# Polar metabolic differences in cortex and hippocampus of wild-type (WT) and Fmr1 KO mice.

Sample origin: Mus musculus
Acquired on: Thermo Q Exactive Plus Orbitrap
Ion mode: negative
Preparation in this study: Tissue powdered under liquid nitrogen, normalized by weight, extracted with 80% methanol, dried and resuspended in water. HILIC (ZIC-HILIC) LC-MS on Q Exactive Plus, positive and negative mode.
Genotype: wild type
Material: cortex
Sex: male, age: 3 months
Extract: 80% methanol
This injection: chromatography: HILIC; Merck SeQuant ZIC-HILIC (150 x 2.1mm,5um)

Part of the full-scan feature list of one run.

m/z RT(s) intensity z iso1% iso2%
72.008 535 2.1e5 - - -
130.002 535 1.0e5 - - -
468.129 535 1.0e5 - - -
293.030 535 7.4e4 - - -
343.076 537 4.1e5 1 16 -
131.047 537 1.9e5 - - -
532.155 537 1.7e5 1 21 -
228.064 537 1.3e5 - - -
323.092 537 1.2e5 - - -
343.064 537 1.2e5 - - -
572.163 537 1.1e5 - - -
229.028 537 1.1e5 - - -
522.131 537 9.2e4 - - -
343.091 537 1.4e5 - - -
411.078 537 5.5e4 1 30 -
607.131 537 3.6e4 - - -
196.022 538 3.7e5 - - -
329.112 538 2.9e5 - - -
478.090 538 2.5e5 - - -
95.961 538 1.6e5 - - -
253.217 538 1.5e5 1 10 -
96.976 538 1.1e5 - - -
382.551 538 9.8e4 - - -
354.027 538 7.6e4 - - -
336.999 538 7.1e4 - - -
475.098 538 6.5e4 - - -
413.081 538 8.3e4 - - -
386.063 538 4.4e4 - - -
612.115 538 4.4e4 - - -
315.081 539 2.5e5 - - -
173.081 539 2.1e5 - - -
176.040 539 1.1e5 - - -
286.060 539 9.8e4 - - -
587.127 539 9.2e4 - - -
337.078 539 8.2e4 - - -
308.099 539 8.1e4 - - -
595.043 539 7.5e4 - - -
302.055 539 7.5e4 - - -
387.045 539 5.8e4 - - -
362.998 540 4.3e4 - - -
116.070 541 3.2e5 - - -
166.028 541 2.3e5 - - -
334.126 541 1.9e5 - - -
536.096 541 1.6e5 - - -
335.003 541 1.5e5 - - -
479.094 541 8.8e4 - - -
435.022 541 6.2e4 - - -
404.060 541 1.1e5 - - -
296.021 541 3.9e4 - - -
131.081 542 3.2e5 - - -
70.028 542 2.2e5 - - -
315.096 542 1.1e5 - - -
272.054 542 7.2e4 - - -
480.183 542 6.4e4 - - -
495.603 542 5.7e4 - - -
257.176 542 5.2e4 - - -
505.081 543 4.2e4 - - -
662.149 544 3.2e5 1 27 6
634.153 544 2.5e5 1 29 -
329.060 544 2.5e5 - - -
146.024 544 1.9e5 - - -
267.072 544 1.4e5 - - -
97.149 544 1.3e5 - - -
145.988 544 1.3e5 - - -
90.008 544 1.2e5 - - -
630.112 544 1.0e5 - - -
623.053 544 7.0e4 - - -
252.018 544 6.4e4 - - -
359.050 544 5.7e4 - - -
290.099 544 5.1e4 - - -
399.119 544 3.8e4 - - -
132.024 545 3.2e5 - - -
301.065 545 2.0e5 - - -
504.078 545 1.7e5 - - -
109.039 545 1.1e5 - - -
170.996 545 8.9e4 - - -
331.046 545 7.5e4 - - -
243.062 545 7.2e4 - - -
89.036 545 7.2e4 - - -
494.047 545 7.0e4 - - -
317.040 545 4.8e4 - - -
425.992 545 1.3e5 - - -
536.139 545 5.1e4 - - -
329.048 545 3.9e4 - - -
174.019 546 3.5e5 - - -
183.040 546 3.0e5 - - -
580.122 546 1.5e5 - - -
212.962 546 1.1e5 - - -
459.032 546 1.1e5 - - -
448.043 546 1.0e5 - - -
419.053 546 7.4e4 - - -
337.056 546 5.8e4 - - -
408.011 546 5.6e4 - - -
235.170 546 5.2e4 - - -
520.107 546 4.8e4 - - -
335.129 546 4.2e4 - - -
343.126 546 3.7e4 - - -
656.042 547 6.2e4 - - -
472.062 547 4.9e4 - - -
573.020 547 3.6e4 - - -
240.118 548 2.9e5 - - -
133.026 548 2.6e5 - - -
343.020 548 2.5e5 1 13 -
304.044 548 1.6e5 - - -
142.050 548 1.6e5 - - -
321.985 548 5.9e4 - - -
248.043 548 5.6e4 - - -
245.033 548 4.3e4 - - -
298.070 548 4.2e4 - - -
401.026 548 1.9e5 1 8 -
462.102 548 8.3e4 - - -
466.002 548 8.0e4 1 28 18
581.028 548 6.4e4 - - -
306.989 548 3.7e4 - - -
224.023 549 3.5e5 1 11 -
174.025 549 2.1e5 - - -
447.991 549 1.5e5 1 26 23
248.984 549 1.4e5 - - -
290.088 549 9.3e4 - - -
80.964 549 6.4e4 - - -
618.085 549 6.2e4 - - -
270.968 549 5.9e4 - - -
349.026 549 5.1e4 - - -
116.034 549 5.1e4 - - -
489.105 549 5.0e4 - - -
555.009 549 4.8e4 - - -
598.037 549 4.6e4 - - -
243.098 549 4.4e4 - - -
240.112 549 3.8e4 - - -
504.000 550 2.1e5 1 17 -
426.053 550 1.3e5 - - -
322.983 550 9.9e4 - - -
303.536 550 4.8e4 - - -
445.052 551 4.1e5 1 14 -
132.024 551 3.1e5 - - -
287.050 551 2.5e5 - - -
290.968 551 1.6e5 - - -
129.055 551 1.1e5 - - -
370.055 551 7.4e4 - - -
313.044 551 6.2e4 - - -
106.506 551 4.3e4 - - -
417.038 551 4.1e4 - - -
254.034 551 3.8e4 - - -
304.035 551 3.7e4 - - -
488.104 551 1.9e5 - - -
564.134 551 1.3e5 1 20 -
426.061 551 5.0e4 - - -
446.119 551 4.8e4 - - -
504.124 551 3.9e4 - - -
341.004 552 3.8e5 - - -
503.058 552 2.8e5 - - -
553.048 552 2.8e5 1 14 -
186.040 552 2.1e5 - - -
853.053 552 1.7e5 - - -
498.077 552 1.1e5 1 23 -
164.071 552 8.3e4 - - -
400.971 552 6.1e4 - - -
134.036 552 4.8e4 - - -
236.077 552 4.1e4 - - -
496.047 552 8.0e4 - - -
382.550 552 4.8e4 - - -
614.979 552 4.2e4 - - -
154.011 554 3.1e5 - - -
320.988 554 2.8e5 - - -
132.035 554 2.8e5 - - -
132.036 554 1.1e5 - - -
448.005 554 9.2e4 - - -
416.027 554 8.0e4 - - -
231.016 554 5.8e4 - - -
287.038 554 5.5e4 - - -
581.125 554 4.0e4 - - -
137.060 554 3.8e4 - - -
348.060 554 3.7e4 - - -
267.197 554 3.6e4 - - -
581.043 554 5.2e4 - - -
504.061 554 4.3e4 - - -
148.032 555 3.4e5 - - -
547.084 555 2.4e5 1 20 -
230.022 555 1.6e5 - - -
750.059 555 1.5e5 - - -
111.019 555 1.1e5 - - -
173.008 555 1.0e5 - - -
684.052 555 9.3e4 1 24 -
280.023 555 8.8e4 - - -
141.091 555 6.9e4 - - -
201.016 555 6.3e4 - - -
83.024 555 5.7e4 - - -
132.038 555 5.6e4 - - -
138.019 555 5.1e4 - - -
563.068 555 5.1e4 - - -
132.019 555 3.9e4 - - -
177.028 555 3.6e4 - - -
647.065 555 4.2e5 - - -
461.047 555 4.8e4 - - -
478.048 555 4.1e4 - - -
99.007 556 3.1e5 - - -
210.028 556 2.6e5 - - -
429.058 556 2.0e5 1 13 -
275.108 556 1.8e5 1 19 -
256.094 556 1.1e5 - - -
